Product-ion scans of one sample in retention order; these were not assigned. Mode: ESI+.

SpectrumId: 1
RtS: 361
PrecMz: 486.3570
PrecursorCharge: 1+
peak_mz: [132.006, 133.087, 184.081, 184.135, 247.955, 261.164, 319.230, 382.253, 394.729, 461.764, 467.072, 481.370]
y: [29, 52, 100, 55, 30, 52, 69, 38, 28, 34, 37, 31]

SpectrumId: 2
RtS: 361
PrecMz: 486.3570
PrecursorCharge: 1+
peak_mz: [184.153, 275.150, 290.153, 301.324, 302.260, 303.168, 319.248, 398.357, 399.253, 410.396, 426.248, 428.302, 450.298, 451.215, 468.342, 469.344, 477.773]
y: [7, 4, 14, 4, 6, 5, 32, 5, 80, 5, 6, 10, 4, 10, 15, 100, 4]

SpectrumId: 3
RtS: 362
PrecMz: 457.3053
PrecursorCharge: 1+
peak_mz: [211.057, 229.063, 290.077, 329.274, 339.132, 357.130, 372.275, 397.165, 399.223, 421.275, 439.196, 440.202]
y: [9, 15, 8, 11, 12, 13, 3, 4, 100, 5, 48, 8]

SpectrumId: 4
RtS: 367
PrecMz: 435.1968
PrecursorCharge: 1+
peak_mz: [104.984, 301.119, 302.244, 303.111, 303.783, 329.136, 331.101, 357.243, 407.198, 417.305]
y: [100, 14, 3, 90, 3, 7, 6, 5, 6, 24]

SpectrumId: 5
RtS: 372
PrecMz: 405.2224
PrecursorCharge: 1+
peak_mz: [104.995, 122.922, 131.026, 220.059, 238.124, 255.228, 271.281, 285.174, 298.289, 299.080, 306.239, 311.113, 315.264, 327.156, 328.281, 344.927, 360.340, 361.395, 369.214, 373.357, 387.219, 388.206]
y: [6, 6, 7, 10, 15, 11, 8, 6, 7, 16, 14, 9, 5, 79, 17, 6, 9, 8, 12, 10, 100, 26]

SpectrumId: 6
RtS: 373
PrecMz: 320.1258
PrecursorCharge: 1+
peak_mz: [140.176, 167.995, 219.042, 220.083, 275.069, 314.765, 320.126]
y: [3, 4, 3, 3, 18, 3, 100]

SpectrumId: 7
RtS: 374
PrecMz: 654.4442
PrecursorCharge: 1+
peak_mz: [227.135, 637.288, 637.892]
y: [54, 87, 100]

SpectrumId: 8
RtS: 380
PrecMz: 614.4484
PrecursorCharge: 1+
peak_mz: [596.017, 597.492, 598.109]
y: [4, 100, 35]

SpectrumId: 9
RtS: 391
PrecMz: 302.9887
peak_mz: [109.129, 179.129, 193.176, 223.105, 224.126, 225.234, 257.224, 285.192]
y: [5, 3, 5, 40, 100, 16, 28, 18]

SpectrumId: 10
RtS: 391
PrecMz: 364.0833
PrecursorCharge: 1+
peak_mz: [105.019, 183.034, 248.147, 254.163, 260.077, 261.072, 265.195, 266.160, 271.074, 272.311, 281.153, 282.189, 286.028, 301.241, 304.301, 322.167, 323.086, 327.982, 336.244, 345.338, 346.340, 347.292]
y: [21, 12, 18, 14, 33, 20, 16, 18, 13, 27, 33, 44, 17, 18, 29, 50, 13, 17, 17, 30, 100, 92]

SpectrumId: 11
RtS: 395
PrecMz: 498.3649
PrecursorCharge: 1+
peak_mz: [102.972, 229.135, 235.058, 273.136, 279.061, 341.124, 481.236]
y: [6, 17, 12, 13, 4, 37, 100]

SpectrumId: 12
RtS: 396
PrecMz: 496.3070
peak_mz: [173.054, 178.986, 227.127, 255.136, 461.250, 477.530, 479.163]
y: [19, 6, 18, 83, 7, 4, 100]

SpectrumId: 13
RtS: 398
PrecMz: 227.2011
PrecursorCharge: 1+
peak_mz: [81.092, 83.036, 95.092, 96.058, 97.091, 99.058, 100.101, 109.145, 121.106, 135.035, 139.150, 149.066, 165.133, 168.082, 171.083, 181.197, 184.189, 185.087, 195.183, 197.092, 209.257, 210.107]
y: [10, 15, 15, 14, 11, 4, 8, 24, 14, 3, 22, 5, 34, 9, 32, 18, 4, 20, 5, 3, 100, 8]

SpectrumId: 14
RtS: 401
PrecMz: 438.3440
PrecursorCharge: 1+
peak_mz: [227.256, 420.420, 421.464, 422.122]
y: [31, 26, 100, 35]

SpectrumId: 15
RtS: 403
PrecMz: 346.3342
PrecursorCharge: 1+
peak_mz: [107.140, 109.124, 111.148, 113.083, 121.018, 132.068, 135.072, 136.104, 149.168, 153.153, 155.102, 158.199, 163.178, 172.214, 254.284, 262.293, 270.240, 272.300, 272.947, 310.283, 328.152, 329.276]
y: [8, 7, 6, 5, 17, 5, 29, 11, 16, 10, 5, 11, 5, 9, 93, 6, 7, 100, 5, 6, 38, 9]

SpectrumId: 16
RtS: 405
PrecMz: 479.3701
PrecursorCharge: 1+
peak_mz: [158.996, 177.220, 183.995, 227.246, 253.148, 283.154, 306.045, 312.335, 341.344, 354.342, 385.233, 386.232, 409.310, 419.163, 421.379, 422.448, 434.446, 435.349, 441.348, 443.363, 461.447, 462.364]
y: [8, 7, 5, 28, 12, 15, 6, 8, 7, 6, 8, 14, 7, 26, 29, 28, 6, 7, 32, 29, 49, 100]

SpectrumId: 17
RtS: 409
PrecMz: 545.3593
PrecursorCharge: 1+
peak_mz: [104.107, 105.111, 164.054, 167.980, 184.074, 185.991, 221.158, 228.205, 253.220, 254.220, 258.258, 289.194, 290.198, 297.221, 402.257, 443.353, 444.353, 482.943, 485.206, 503.216, 527.336, 534.906]
y: [30, 7, 7, 28, 100, 14, 9, 7, 15, 12, 12, 71, 80, 12, 9, 8, 19, 8, 34, 15, 8, 10]

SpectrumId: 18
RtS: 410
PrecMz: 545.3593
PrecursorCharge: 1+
peak_mz: [184.042, 185.087, 228.206, 289.170, 290.310, 346.380, 389.290, 398.337, 402.334, 431.121, 443.362, 444.322, 463.400, 483.120, 485.237, 486.274, 487.302, 501.344, 509.305, 527.324, 528.270, 529.419]
y: [16, 5, 4, 12, 15, 25, 4, 4, 5, 6, 13, 34, 4, 5, 62, 5, 9, 4, 6, 68, 100, 9]

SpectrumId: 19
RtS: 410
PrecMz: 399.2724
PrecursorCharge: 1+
peak_mz: [199.009, 299.113, 311.130, 339.272, 371.283, 381.248, 399.267]
y: [15, 100, 9, 11, 21, 14, 67]

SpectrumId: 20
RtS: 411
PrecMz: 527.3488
peak_mz: [227.221, 228.225, 255.228, 256.246, 289.172, 327.232, 328.271, 360.386, 386.353, 492.268, 508.663, 509.448, 510.358, 518.271, 518.949]
y: [4, 5, 100, 21, 13, 9, 5, 3, 13, 3, 5, 35, 38, 41, 17]

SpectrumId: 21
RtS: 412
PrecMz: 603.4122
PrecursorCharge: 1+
peak_mz: [257.966, 484.169, 502.541, 503.506, 512.443, 527.306, 528.424, 545.410, 546.319, 554.267, 558.036, 567.245, 568.313, 571.184, 585.275, 586.268, 594.390]
y: [4, 27, 13, 3, 5, 22, 7, 12, 4, 11, 3, 5, 3, 20, 100, 27, 10]

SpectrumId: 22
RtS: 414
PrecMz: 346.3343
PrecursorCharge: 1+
peak_mz: [93.130, 95.087, 111.107, 121.060, 135.038, 149.092, 177.060, 216.979, 218.088, 219.116, 254.254, 271.326, 272.209, 284.217, 328.314, 329.164]
y: [3, 7, 4, 5, 9, 4, 4, 80, 3, 100, 33, 6, 24, 3, 16, 18]

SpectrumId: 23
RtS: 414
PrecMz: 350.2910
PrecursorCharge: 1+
peak_mz: [115.094, 133.105, 135.084, 143.089, 171.121, 218.158]
y: [8, 13, 7, 10, 100, 8]

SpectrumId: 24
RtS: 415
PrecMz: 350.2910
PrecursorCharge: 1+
peak_mz: [171.094, 218.084, 333.274]
y: [26, 26, 100]

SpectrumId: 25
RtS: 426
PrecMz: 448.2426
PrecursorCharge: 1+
peak_mz: [169.131, 247.172, 295.213, 342.075, 343.193, 348.737, 354.438, 359.157, 378.016, 383.168, 386.280, 388.237, 390.293, 397.210, 405.375, 410.320, 412.183, 413.305, 429.239, 430.223, 431.328, 439.666]
y: [9, 7, 11, 10, 12, 32, 8, 16, 9, 14, 14, 11, 20, 7, 7, 29, 22, 8, 12, 67, 100, 70]

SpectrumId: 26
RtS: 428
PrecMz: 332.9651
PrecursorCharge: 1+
peak_mz: [122.076, 131.014, 151.057, 166.884, 179.150, 187.177, 198.077, 203.253, 215.263, 227.172, 245.235, 257.122, 259.153, 260.078, 273.235, 283.303, 291.068, 295.359, 300.116, 305.290, 314.274, 315.147]
y: [21, 10, 11, 100, 7, 8, 20, 7, 18, 45, 9, 45, 29, 6, 20, 10, 12, 8, 11, 11, 60, 56]

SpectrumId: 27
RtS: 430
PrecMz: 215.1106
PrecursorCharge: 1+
peak_mz: [113.042]
y: [100]

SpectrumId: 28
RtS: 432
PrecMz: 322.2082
peak_mz: [105.070, 106.073, 107.077, 112.975, 165.943, 206.959, 226.131, 227.134, 288.764, 315.286]
y: [89, 100, 25, 3, 3, 4, 3, 6, 3, 3]

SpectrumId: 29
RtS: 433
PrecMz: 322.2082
peak_mz: [105.031, 106.035, 107.030, 121.007, 122.015, 123.104, 197.064, 198.050, 199.052, 226.184, 227.088, 303.315, 304.305, 305.112]
y: [47, 53, 12, 26, 25, 12, 30, 100, 88, 4, 7, 4, 26, 100]

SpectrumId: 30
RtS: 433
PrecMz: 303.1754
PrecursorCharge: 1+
peak_mz: [131.985, 138.910, 198.169, 208.093, 210.102, 224.117, 239.146, 271.196, 288.147, 303.172]
y: [8, 8, 9, 9, 13, 10, 9, 9, 100, 34]

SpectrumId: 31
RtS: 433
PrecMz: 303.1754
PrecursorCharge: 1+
peak_mz: [105.111, 143.156, 156.121, 159.145, 179.068, 186.964, 193.091, 197.087, 203.196, 204.087, 224.134, 225.137, 233.056, 243.118, 247.255, 257.163, 259.094, 267.149, 285.188, 286.150, 287.158, 288.156]
y: [10, 5, 8, 8, 7, 5, 4, 6, 7, 4, 42, 89, 6, 23, 5, 72, 7, 15, 100, 7, 5, 82]

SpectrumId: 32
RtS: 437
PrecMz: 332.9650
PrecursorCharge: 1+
peak_mz: [119.135, 122.058, 166.972, 185.089, 191.175, 197.101, 227.279, 228.062, 254.131, 255.272, 259.158, 263.262, 273.207, 277.272, 289.138, 290.346, 295.275, 296.230, 301.255, 314.262, 315.165, 315.981]
y: [16, 16, 10, 8, 54, 28, 16, 43, 23, 57, 11, 7, 100, 9, 8, 8, 9, 11, 21, 25, 62, 7]

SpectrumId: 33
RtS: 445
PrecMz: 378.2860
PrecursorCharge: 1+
peak_mz: [227.225, 360.146, 361.214]
y: [55, 10, 100]

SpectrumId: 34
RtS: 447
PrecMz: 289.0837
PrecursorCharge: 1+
peak_mz: [106.134, 209.120, 227.290, 253.181, 255.185, 271.181, 272.086]
y: [5, 4, 6, 100, 15, 8, 11]

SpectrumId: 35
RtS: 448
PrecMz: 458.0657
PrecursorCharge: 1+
peak_mz: [154.069, 182.010, 191.994, 207.005, 208.008, 209.001, 255.096, 272.058, 274.052, 289.084, 290.088, 291.079, 292.087, 314.988]
y: [4, 3, 3, 20, 4, 16, 11, 6, 5, 100, 23, 97, 3, 3]

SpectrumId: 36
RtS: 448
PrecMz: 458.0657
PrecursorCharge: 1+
peak_mz: [289.090, 290.082, 291.036, 441.282]
y: [91, 21, 100, 5]

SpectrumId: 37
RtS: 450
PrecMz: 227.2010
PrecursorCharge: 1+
peak_mz: [81.059, 111.139, 123.012, 125.140, 127.133, 135.106, 139.101, 151.198, 154.051, 157.195, 163.136, 165.136, 166.979, 171.135, 184.192, 191.230, 199.184, 209.228, 220.221, 222.180]
y: [3, 4, 8, 8, 7, 13, 4, 5, 4, 9, 3, 13, 9, 16, 5, 20, 6, 100, 6, 14]

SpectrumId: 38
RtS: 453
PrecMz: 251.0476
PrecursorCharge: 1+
peak_mz: [109.123, 117.048, 132.139, 149.130, 151.178, 153.117, 163.181, 173.096, 178.173, 181.101, 191.246, 192.222, 192.998, 194.079, 195.171, 205.219, 209.219, 221.253, 223.232, 232.091, 233.242, 236.246]
y: [5, 6, 6, 8, 12, 9, 13, 8, 12, 23, 12, 7, 8, 14, 26, 27, 25, 10, 17, 21, 100, 16]

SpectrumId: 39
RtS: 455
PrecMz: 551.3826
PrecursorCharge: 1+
peak_mz: [146.982, 346.335, 368.316, 492.310, 551.384]
y: [99, 50, 5, 100, 23]

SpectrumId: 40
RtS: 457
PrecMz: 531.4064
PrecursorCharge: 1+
peak_mz: [104.107, 184.074, 185.078, 186.078]
y: [5, 100, 41, 27]

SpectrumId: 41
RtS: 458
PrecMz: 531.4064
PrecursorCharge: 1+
peak_mz: [183.999, 185.004, 186.011, 511.447, 512.443, 513.385]
y: [83, 38, 27, 5, 7, 100]

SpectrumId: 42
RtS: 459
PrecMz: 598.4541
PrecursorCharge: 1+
peak_mz: [581.361, 582.062]
y: [100, 44]

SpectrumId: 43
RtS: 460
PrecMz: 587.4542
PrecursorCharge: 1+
peak_mz: [242.108, 263.296, 418.310, 419.073, 423.514, 451.235, 465.554, 466.306, 482.230, 483.240, 484.000, 508.288, 509.266, 529.368, 544.473, 551.461, 556.606, 567.490, 569.296, 570.410, 575.776, 579.507]
y: [7, 9, 10, 7, 8, 12, 7, 9, 50, 100, 11, 11, 38, 36, 9, 19, 18, 22, 62, 38, 9, 9]

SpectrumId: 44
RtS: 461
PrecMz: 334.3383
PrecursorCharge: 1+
peak_mz: [91.079, 92.065, 240.274, 241.245, 242.175]
y: [12, 6, 40, 100, 3]

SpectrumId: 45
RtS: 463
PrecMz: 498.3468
peak_mz: [104.050, 105.113, 184.044, 185.001, 186.038, 478.388, 479.382, 480.342, 480.985]
y: [10, 3, 27, 13, 7, 5, 32, 100, 4]

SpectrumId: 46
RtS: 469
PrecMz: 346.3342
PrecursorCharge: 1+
peak_mz: [85.113, 93.086, 95.074, 96.121, 97.079, 109.123, 111.151, 114.147, 121.042, 127.113, 135.074, 136.114, 139.078, 149.105, 150.130, 153.144, 163.161, 180.022, 254.318, 271.329, 272.302, 328.259]
y: [4, 7, 7, 4, 9, 5, 6, 4, 19, 3, 24, 5, 3, 10, 4, 4, 5, 8, 46, 10, 100, 8]

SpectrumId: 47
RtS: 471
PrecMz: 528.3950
peak_mz: [104.107, 184.074, 510.384, 528.397]
y: [43, 100, 8, 35]

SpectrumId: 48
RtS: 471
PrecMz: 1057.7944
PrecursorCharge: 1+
peak_mz: [104.107, 184.074, 511.391, 529.401, 530.405]
y: [51, 77, 14, 100, 19]

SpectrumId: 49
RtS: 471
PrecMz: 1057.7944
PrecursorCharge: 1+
peak_mz: [511.447, 512.425, 529.387, 530.103, 543.441, 631.550, 632.693, 633.500]
y: [48, 5, 91, 69, 16, 3, 100, 6]

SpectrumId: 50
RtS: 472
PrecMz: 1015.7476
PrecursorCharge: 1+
peak_mz: [280.949, 529.440, 530.765, 885.621, 954.795, 979.930, 997.614, 998.621]
y: [27, 100, 19, 15, 8, 18, 8, 30]

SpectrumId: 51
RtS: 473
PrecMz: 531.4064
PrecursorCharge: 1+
peak_mz: [184.017, 185.032, 186.015, 511.471, 512.436, 513.379, 514.025]
y: [24, 11, 6, 5, 26, 100, 5]

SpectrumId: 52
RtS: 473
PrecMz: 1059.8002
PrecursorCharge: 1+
peak_mz: [104.107, 105.111, 184.074, 185.078, 186.078, 511.391, 512.394, 513.397, 529.401, 530.404, 531.407]
y: [69, 11, 100, 17, 5, 6, 8, 6, 49, 71, 40]

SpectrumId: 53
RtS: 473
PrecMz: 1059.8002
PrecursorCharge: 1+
peak_mz: [511.455, 512.440, 513.456, 529.474, 530.424, 531.412, 543.401, 544.447, 632.473, 633.528, 634.507]
y: [12, 14, 4, 89, 100, 27, 6, 8, 21, 30, 9]

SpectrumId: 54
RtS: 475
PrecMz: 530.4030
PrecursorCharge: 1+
peak_mz: [104.107, 105.111, 184.074, 185.078, 512.394, 530.404]
y: [44, 10, 100, 21, 9, 29]

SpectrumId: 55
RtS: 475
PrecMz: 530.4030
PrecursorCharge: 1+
peak_mz: [184.110, 185.097, 511.519, 512.468, 513.098]
y: [26, 6, 16, 100, 4]

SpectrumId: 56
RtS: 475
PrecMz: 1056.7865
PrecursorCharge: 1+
peak_mz: [104.107, 184.074, 510.384, 511.391, 528.395, 529.401]
y: [68, 100, 10, 9, 63, 64]

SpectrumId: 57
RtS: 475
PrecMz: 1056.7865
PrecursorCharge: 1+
peak_mz: [510.355, 511.315, 527.448, 528.365, 529.342, 542.366, 543.427, 631.404, 632.464]
y: [17, 17, 5, 100, 97, 7, 6, 26, 23]

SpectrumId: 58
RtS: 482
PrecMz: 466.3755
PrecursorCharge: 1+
peak_mz: [255.221, 449.247, 449.879]
y: [15, 100, 100]

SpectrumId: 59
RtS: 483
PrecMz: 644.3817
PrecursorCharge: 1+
peak_mz: [148.961, 461.257, 625.503, 627.224]
y: [23, 100, 5, 94]

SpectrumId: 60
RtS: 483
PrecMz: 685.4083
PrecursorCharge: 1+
peak_mz: [201.123, 227.230, 255.263, 290.786, 349.042, 401.268, 406.218, 458.455, 502.913, 541.666, 543.426, 544.063, 558.324, 570.433, 580.586, 614.918, 626.765, 627.519, 656.673, 662.326, 667.219, 668.218]
y: [10, 68, 19, 11, 5, 7, 5, 10, 6, 8, 79, 12, 6, 100, 17, 7, 10, 10, 6, 6, 20, 43]

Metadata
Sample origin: Homo sapiens
Mass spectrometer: LTQ Orbitrap Velos
Preparation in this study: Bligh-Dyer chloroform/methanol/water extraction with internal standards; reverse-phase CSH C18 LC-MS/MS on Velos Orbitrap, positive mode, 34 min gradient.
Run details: strain: HEK293T-ACE2; treatment: mock infection; material: cells
Study: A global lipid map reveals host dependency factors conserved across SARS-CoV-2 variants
